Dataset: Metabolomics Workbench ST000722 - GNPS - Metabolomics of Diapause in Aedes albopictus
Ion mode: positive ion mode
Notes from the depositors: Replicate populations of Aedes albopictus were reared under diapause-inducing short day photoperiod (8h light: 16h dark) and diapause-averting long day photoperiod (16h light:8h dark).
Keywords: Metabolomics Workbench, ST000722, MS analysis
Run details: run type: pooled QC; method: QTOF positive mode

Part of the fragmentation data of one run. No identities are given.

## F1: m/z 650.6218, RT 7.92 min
59.0632:11 337.2647:2 339.2915:2 353.3043:4 379.2862:2 556.5687:2 574.5521:2 574.5689:3 591.4881:2 591.5110:2 615.5070:1 615.5206:1 615.5359:3 615.5657:2 633.4929:1 633.5486:4 648.5036:1 650.6188:100

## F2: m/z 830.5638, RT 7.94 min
184.0798:2 488.2914:2 617.5265:3 645.4808:6 689.6408:5 727.4892:5 770.5396:100 772.6282:13 795.6455:3 830.5669:51

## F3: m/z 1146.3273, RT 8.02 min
221.0835:1 223.0624:1 266.9982:1 281.0514:4 297.0838:1 341.0187:4 355.0699:15 371.1019:14 415.0357:1 429.0902:13 445.1205:12 503.1077:5 519.1381:3 577.1262:2 889.2358:1 1095.2450:1 1111.2931:15 1146.3298:100

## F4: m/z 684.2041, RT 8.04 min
147.0649:2 207.0319:3 221.0840:7 266.9984:3 281.0512:4 295.1031:2 324.9878:1 341.0177:23 355.0711:15 400.9863:3 429.0892:36 445.1194:1 475.0053:1 489.0582:1 684.2046:100

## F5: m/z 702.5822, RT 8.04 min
201.1648:4 203.1796:8 269.2273:5 287.2351:10 303.2253:5 381.3011:73 403.2898:17 561.5571:100 617.4902:5 617.5204:5 617.5372:5 625.5123:18 643.5304:4 644.5312:16 666.6284:4 684.6443:18 684.6869:4 685.5408:23

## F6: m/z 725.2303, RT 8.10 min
59.0625:4 335.1262:6 413.2624:5 553.3339:2 608.3969:3 609.4016:4 643.5258:100 664.4626:3 665.4615:20 725.2294:35

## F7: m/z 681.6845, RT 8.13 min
440.2078:2 495.2664:5 496.2684:13 551.3275:4 552.3309:18 607.3930:3 608.3939:30 664.4573:100 681.6818:5

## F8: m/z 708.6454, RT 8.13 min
87.0518:3 88.0770:7 88.1123:33 311.2573:3 337.2817:2 430.2352:9 439.2044:3 495.2703:15 551.3192:8 551.3375:8 565.5641:6 567.5583:8 567.5839:9 607.3927:32 648.5123:7 663.4512:51 667.2385:5 708.6469:100

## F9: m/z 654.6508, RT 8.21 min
59.0624:11 353.2639:2 354.2623:1 355.2736:2 381.2945:2 381.3118:1 383.3201:2 545.5172:1 553.4435:3 577.5481:2 578.5854:1 581.2515:3 596.5772:2 596.5994:1 619.5565:2 637.3105:7 637.6085:2 654.6492:100

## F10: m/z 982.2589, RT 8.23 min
223.0628:1 266.9989:1 281.0514:4 297.0822:2 341.0186:4 355.0708:14 371.1015:17 415.0362:1 429.0864:8 445.1203:12 503.1072:2 519.1379:3 982.2600:100

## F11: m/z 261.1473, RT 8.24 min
55.0591:17 98.9780:100 140.0009:64 141.0068:28 159.0349:29 160.0359:10 160.0529:29 183.1080:21 201.0664:22 229.0989:47

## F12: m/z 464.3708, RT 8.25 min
74.0980:100 88.1099:17 149.0238:5 165.0919:9 343.0269:5 447.1104:30 447.1408:11 464.3667:90

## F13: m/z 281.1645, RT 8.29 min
121.0302:7 122.0296:3 123.0359:3 149.0228:55 150.0260:83 151.0285:100 205.0919:6 206.0873:12 207.0917:28 281.1662:41

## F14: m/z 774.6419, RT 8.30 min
184.0733:11 517.4208:1 519.4385:2 633.5829:19 774.6334:100

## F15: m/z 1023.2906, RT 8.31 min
59.0632:2 121.0663:2 413.2600:12 633.5038:8 633.5372:3 771.7311:4 810.5818:2 909.7952:5 909.8117:4 909.8340:11 926.8480:10 926.8909:4 942.8948:2 943.8572:4 983.5869:2 1006.7852:4 1006.8172:13 1023.2922:100

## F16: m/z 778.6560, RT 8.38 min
221.0476:5 237.0451:2 473.3308:8 479.3756:14 491.3445:2 505.3902:5 519.4504:2 547.4748:2 577.5262:5 579.5372:2 603.5284:3 718.4983:2 719.4482:2 725.6273:3 731.5747:2 743.6224:35 761.6343:7 778.6527:100

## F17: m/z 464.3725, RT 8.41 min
74.0979:78 88.1161:5 149.0238:8 171.1336:4 223.0615:3 341.0249:4 404.3191:4 431.0788:9 447.1030:10 447.1303:7 464.3717:100

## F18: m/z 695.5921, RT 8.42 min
59.0626:12 407.2540:1 579.5222:1 580.5388:46 678.5148:1 693.3814:1 695.5922:100

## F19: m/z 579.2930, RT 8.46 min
301.1407:100 579.2949:21

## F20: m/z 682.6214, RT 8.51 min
59.0620:4 379.2823:3 380.2848:4 381.2966:21 382.3026:31 383.3064:28 385.3223:3 410.3323:5 496.2698:5 497.2682:9 552.3263:9 553.3311:15 577.5050:9 605.5399:26 608.3954:4 609.4001:20 665.4562:100 665.5662:4

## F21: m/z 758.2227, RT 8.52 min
147.0646:2 184.0739:1 207.0313:2 221.0836:6 267.0006:1 281.0513:23 295.1045:1 326.9645:2 341.0181:11 355.0709:9 369.1213:1 415.0383:8 429.0894:14 475.0012:1 503.1079:21 741.1909:1 755.7952:1 758.2204:100

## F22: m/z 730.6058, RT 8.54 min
184.0729:10 281.2225:1 283.2228:2 487.3725:2 487.3858:1 489.3968:10 589.5828:56 625.5056:1 629.5706:1 645.5318:1 645.5549:2 713.5689:1 730.5950:100

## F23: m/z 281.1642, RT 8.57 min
121.0315:2 122.0326:2 123.0310:4 149.0226:46 150.0259:61 151.0276:100 205.0827:3 206.0897:6 207.0929:16 281.1631:23

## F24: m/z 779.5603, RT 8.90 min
88.1119:2 221.0459:2 222.0463:1 473.3329:1 474.3333:2 492.3319:1 519.4417:4 520.4424:7 521.4553:7 522.4598:13 548.4762:1 597.4955:1 714.5852:1 726.5910:1 743.4533:2 744.6201:17 762.6351:3 779.5624:100

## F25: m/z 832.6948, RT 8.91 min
221.0856:5 266.9976:4 281.0510:11 341.0177:4 355.0693:29 356.0723:6 400.9871:2 429.0916:4 503.1101:5 504.1112:3 519.4401:4 533.4199:2 547.4728:25 561.4517:17 573.4896:3 589.4833:2 815.6768:12 832.6985:100

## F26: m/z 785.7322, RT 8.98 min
184.0733:4 337.2726:3 338.2764:2 465.3930:3 466.3965:6 488.3799:3 514.3957:2 519.4442:3 520.4457:4 541.4255:4 542.4313:11 543.4416:15 544.4404:46 545.4631:2 546.4591:4 644.6399:14 768.6212:9 785.7258:100

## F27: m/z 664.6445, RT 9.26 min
360.3518:1 383.1425:1 439.2021:2 440.2089:3 495.2654:3 496.2682:8 551.3224:2 552.3338:9 607.3889:2 608.3987:12 629.5236:1 629.5383:1 646.6260:1 647.5412:1 662.3560:1 662.5383:1 664.6484:100

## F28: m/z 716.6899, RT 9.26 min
59.0630:14 429.2986:1 575.5022:25 575.5552:1 601.5081:1 601.5323:2 628.5380:1 656.5623:1 681.6188:1 699.5948:8 699.6386:1 716.6923:100

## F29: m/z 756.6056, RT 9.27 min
184.0735:3 337.2408:14 355.2590:1 397.2957:2 416.3053:2 458.3192:1 696.5850:23 738.7782:1 756.6064:100

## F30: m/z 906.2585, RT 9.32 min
147.0653:1 207.0311:1 221.0841:5 266.9985:1 281.0517:6 295.1022:2 341.0185:6 355.0710:16 369.1224:1 400.9863:1 415.0372:2 429.0890:24 503.1045:3 577.1267:1 651.1445:1 889.2314:2 903.3646:1 906.2598:100

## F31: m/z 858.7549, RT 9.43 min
88.0762:1 88.1128:19 311.2578:1 339.2888:1 547.4730:7 559.4337:1 573.4871:3 575.5024:13 587.4665:1 601.5173:10 603.5328:1 763.5042:1 793.5502:1 823.6829:1 841.6899:3 856.0001:1 858.7458:100

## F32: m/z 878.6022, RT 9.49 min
88.1126:2 547.4694:3 547.4907:2 549.4857:12 575.5055:6 577.5211:8 578.5112:4 579.5234:3 591.5376:3 605.5211:5 605.5546:4 606.5555:2 607.4033:3 607.5256:3 793.6325:31 819.6087:2 820.6503:43 878.6089:100

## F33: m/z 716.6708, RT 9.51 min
109.0993:3 123.1183:3 135.1161:3 147.1167:5 163.1514:3 173.1312:2 575.5028:93 601.4914:3 601.5226:6 609.2547:3 681.6265:17 681.6541:11 698.6568:20 698.7172:3 699.5592:3 699.5878:9 699.6147:10 716.6725:100

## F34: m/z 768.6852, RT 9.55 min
88.1128:1 494.4237:5 495.4304:11 496.4338:13 497.4360:7 520.4507:1 521.4522:2 522.4520:5 523.4619:7 524.4656:7 525.4656:5 548.4681:2 549.4778:5 550.4834:7 551.4853:7 627.5310:1 750.7219:1 768.6878:100

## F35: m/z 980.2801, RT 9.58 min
147.0651:2 207.0321:2 221.0843:7 266.9989:1 281.0516:16 295.1032:3 326.9664:1 341.0190:8 355.0705:16 369.1229:2 400.9834:1 415.0378:5 429.0892:25 503.1079:21 725.1643:1 963.2537:4 977.1481:1 980.2780:100

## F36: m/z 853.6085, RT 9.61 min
533.4583:2 534.4675:2 547.4695:3 548.4757:5 582.4580:1 624.5101:2 795.6490:65 836.6887:3 853.6078:100

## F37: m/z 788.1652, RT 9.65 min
184.0726:100 311.2621:5 433.3302:7 451.3549:6 489.3994:5 517.4185:38 545.4513:37 547.4641:71 547.4843:19 549.4687:5 549.4892:13 573.5043:4 575.5084:7 603.5339:92 605.8415:5 769.7560:5 770.7587:11 771.6626:5

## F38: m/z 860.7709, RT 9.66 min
88.1131:35 547.4726:1 549.4849:5 561.4518:2 575.5019:17 577.5170:2 589.4806:1 601.5209:2 603.5325:20 843.7062:3 858.0219:1 860.7617:100

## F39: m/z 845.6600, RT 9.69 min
262.2261:5 545.4511:4 546.4600:12 547.4651:25 548.4721:40 549.4791:43 550.4808:34 571.4692:10 572.4750:52 573.4792:100 574.4821:89 575.4966:6 576.4973:6 600.5089:5 601.5116:11 602.5121:11 810.6975:10 828.7056:62

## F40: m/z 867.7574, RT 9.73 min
201.1636:6 285.2217:9 311.2576:9 339.2882:11 521.4557:8 522.4592:11 545.4533:15 546.4587:25 547.4716:62 548.4755:100 567.4396:7 568.4441:15 595.4720:21 596.4742:48 623.5009:14 624.5049:35 626.5208:17 850.6982:51

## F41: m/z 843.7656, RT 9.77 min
261.2223:10 311.2585:8 543.4418:20 544.4452:36 545.4570:26 546.4600:46 547.4720:45 548.4752:76 571.4726:55 572.4755:100 574.4907:14 576.5074:11 599.5040:27 600.5076:62 601.5194:36 602.5220:81 808.6887:14 826.7010:68

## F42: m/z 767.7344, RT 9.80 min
467.4074:3 468.4131:5 493.4252:54 494.4296:87 495.4410:40 496.4440:70 521.4574:16 522.4606:34 523.4715:6 524.4756:12 549.4882:42 550.4914:100 578.5214:3 750.6663:4 765.2476:2

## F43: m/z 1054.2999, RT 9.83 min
147.0648:1 207.0313:1 221.0838:5 266.9989:1 281.0511:9 295.1015:2 341.0170:4 355.0699:20 369.1219:2 400.9857:1 415.0358:3 429.0888:11 489.0542:1 503.1064:10 577.1273:3 1037.2620:4 1050.9324:1 1054.2965:100

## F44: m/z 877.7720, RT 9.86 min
74.0985:4 102.0920:3 102.1284:100 103.0865:3 103.1315:13 547.4722:9 548.4825:3 578.5067:3 578.5294:4 597.4828:7 604.5342:5 623.4865:2 859.7090:3 860.8433:2

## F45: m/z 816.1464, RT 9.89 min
184.0717:12 517.4120:9 517.4341:27 519.4343:28 543.4506:15 545.4567:70 547.4756:25 549.5059:9 573.4774:35 573.5060:26 575.5043:100 577.5153:15 762.7398:21 762.7768:12 780.7783:24 797.8107:15 798.7818:31 799.6890:23

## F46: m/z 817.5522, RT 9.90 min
311.2583:7 518.4244:11 519.4413:40 520.4441:20 521.4630:18 545.4564:29 546.4598:42 547.4705:100 548.4712:14 549.4896:11 550.4944:13 573.4906:26 574.4946:46 575.5012:92 576.5060:57 730.5521:9 800.6841:15 801.6939:17

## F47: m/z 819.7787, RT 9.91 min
237.2210:6 311.2583:9 312.2621:6 339.2896:7 519.4402:36 520.4435:47 521.4554:12 522.4598:20 545.4569:12 546.4598:23 547.4703:75 548.4738:100 550.4960:7 574.4919:12 575.5020:60 576.5051:89 802.7009:25 817.1177:5

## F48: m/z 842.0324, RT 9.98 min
269.2287:32 519.4417:22 521.4727:33 523.4846:100 547.4775:57 547.4907:45 551.5023:34 568.4940:23 569.4636:23 573.4753:23 573.5142:35 597.4944:95 601.5083:24 806.7727:83 824.7799:42 825.6881:14 827.6786:56 840.0257:14

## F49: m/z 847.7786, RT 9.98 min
546.4590:18 547.4658:38 548.4735:52 549.4825:62 550.4899:74 551.4949:19 573.4859:46 574.4913:100 575.4975:97 576.5025:100 577.5163:15 578.5185:22 602.5217:23 603.5280:44 604.5323:47 605.5396:15 606.5439:14 830.7295:77

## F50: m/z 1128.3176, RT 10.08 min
207.0304:1 221.0839:3 281.0524:4 295.1032:1 341.0212:2 355.0706:10 369.1225:1 415.0378:1 429.0894:11 503.1072:4 577.1241:1 1111.2986:3 1128.3177:100

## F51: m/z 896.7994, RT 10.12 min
203.1795:7 269.2274:9 287.2375:13 311.2589:8 339.2905:9 575.5035:100 597.4887:38 599.5024:3 623.5067:4 625.5208:38 861.7338:4 879.7457:32 893.9058:3

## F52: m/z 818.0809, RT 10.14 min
519.4373:9 545.4567:5 547.4727:100 549.4890:2 563.4893:4 575.5013:20 576.5128:2 764.7668:2 801.6984:4

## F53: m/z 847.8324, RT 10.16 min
237.2210:6 265.2527:3 311.2583:4 547.4697:54 548.4735:69 549.4849:34 550.4889:44 573.4859:38 574.4891:54 575.5001:79 576.5036:100 578.0775:4 602.5226:6 603.5347:9 604.5372:23 812.7217:4 830.7298:38 845.0577:6

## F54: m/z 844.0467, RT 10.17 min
184.0718:7 263.2429:3 359.3715:8 499.4436:7 545.4423:7 547.4754:49 548.4741:10 549.4993:10 573.4872:100 575.4932:9 575.5200:7 601.5190:25 790.7733:6 807.8737:3 808.7766:9 825.8384:15 826.8071:21 827.7040:23

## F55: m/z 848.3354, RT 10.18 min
547.4725:26 548.4756:54 549.4816:34 550.4914:28 551.4949:12 573.4883:16 574.4916:38 575.5006:59 576.5058:100 577.5093:44 578.5208:2 603.5335:7 604.5380:19 605.5419:10 830.7331:7 831.7358:8

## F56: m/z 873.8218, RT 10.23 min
263.2368:7 339.2896:5 572.4744:7 573.4855:74 574.4890:100 575.5004:71 576.5037:90 577.5175:22 578.5206:36 599.5021:32 600.5057:58 601.5171:69 602.5198:99 603.5352:5 604.5360:12 838.7362:15 856.7453:81 870.9885:8

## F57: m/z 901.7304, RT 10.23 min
59.0624:3 576.5078:4 577.5104:4 599.5025:8 600.5042:39 601.5106:82 602.5176:100 603.5259:76 604.5303:69 605.5375:15 606.5403:12 629.5422:4 630.5452:5 866.7581:7 883.7672:3 884.7707:75 898.9216:4

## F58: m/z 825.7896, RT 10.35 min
524.4748:2 525.4788:3 526.4824:3 549.4890:10 550.4913:50 551.4951:100 552.4988:92 553.5099:36 554.5110:29 578.5225:3 579.5255:6 580.5268:6 808.7375:2

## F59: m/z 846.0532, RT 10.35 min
263.2379:3 293.2472:2 546.4548:3 547.4696:48 548.4799:13 549.4879:12 573.4777:21 573.5069:9 574.4540:5 574.4910:25 575.5007:100 602.5256:3 603.5484:6 605.5297:3 827.6879:3 828.7306:3 829.7214:10

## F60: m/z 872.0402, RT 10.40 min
269.2252:8 287.2340:7 549.5043:10 550.4954:33 551.5031:50 571.4758:10 573.4845:100 574.4832:23 575.5017:97 576.4947:12 577.5072:20 597.4825:6 599.5048:52 600.5061:36 601.5187:96 837.7319:10 854.7377:17 855.7344:43

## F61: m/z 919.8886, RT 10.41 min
88.1131:13 612.8846:3 613.8916:49 614.8960:100 615.8983:35

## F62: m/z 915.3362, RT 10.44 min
609.8667:5 610.8724:49 611.8787:52 612.8846:33 613.8900:13 614.8962:2 915.3324:100

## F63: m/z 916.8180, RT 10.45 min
59.0628:3 610.8722:3 611.8792:34 612.8852:100 613.8914:55 614.8921:6 916.8181:54

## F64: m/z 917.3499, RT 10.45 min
611.8790:12 612.8839:81 613.8911:58 614.8943:8 917.3436:100

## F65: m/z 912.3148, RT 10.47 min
591.5335:6 601.5214:1 603.5327:1 605.5522:1 606.8513:2 607.8506:20 608.8582:22 609.8627:20 610.8729:13 611.8771:10 612.8819:6 613.5188:1 613.8965:2 625.5200:1 854.7137:1 895.7794:1 909.3889:1 912.3130:100

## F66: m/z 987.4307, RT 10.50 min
88.1119:10 102.1265:1 551.4899:1 829.7192:3 829.7495:2 855.7731:1 905.7194:2 905.7646:18 929.7371:1 929.7878:1 987.4286:100

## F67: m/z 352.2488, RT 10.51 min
74.0978:100 86.0941:4 352.2457:42

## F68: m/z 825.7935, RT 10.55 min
524.4756:2 551.5037:55 552.5073:100 580.5392:2

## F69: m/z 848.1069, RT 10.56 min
265.2552:2 547.4699:25 548.4765:45 549.4883:48 550.4902:8 551.5040:5 573.4890:5 574.4915:10 575.5031:100 576.5088:99 577.5200:55 603.5211:2 604.5370:3 830.7380:9 831.7548:2

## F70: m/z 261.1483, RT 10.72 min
98.9744:100 99.9769:36 107.0773:15 140.9969:26 201.0540:20 226.1397:11

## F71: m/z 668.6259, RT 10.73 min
147.1165:2 161.1330:2 233.2268:2 368.3352:6 369.3500:43 370.3550:100 371.3581:69 668.6184:62

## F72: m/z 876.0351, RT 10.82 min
574.4871:3 575.5021:51 576.5067:100 577.5166:17 578.5213:12 601.5170:8 602.5220:15 603.5322:30 604.5367:53 858.7594:10 872.9921:2

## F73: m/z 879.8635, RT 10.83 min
549.4874:21 550.4910:34 577.5187:59 578.5214:93 579.5337:42 580.5366:67 605.5496:61 606.5532:100 607.5658:17 608.5686:35 634.5839:4 862.7945:4 877.0125:4

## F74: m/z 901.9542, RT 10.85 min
265.2507:3 579.5312:11 597.8544:5 601.5195:52 602.5247:100 603.5316:33 604.5377:45 866.7561:2 866.7957:3 884.7816:24 898.9412:4
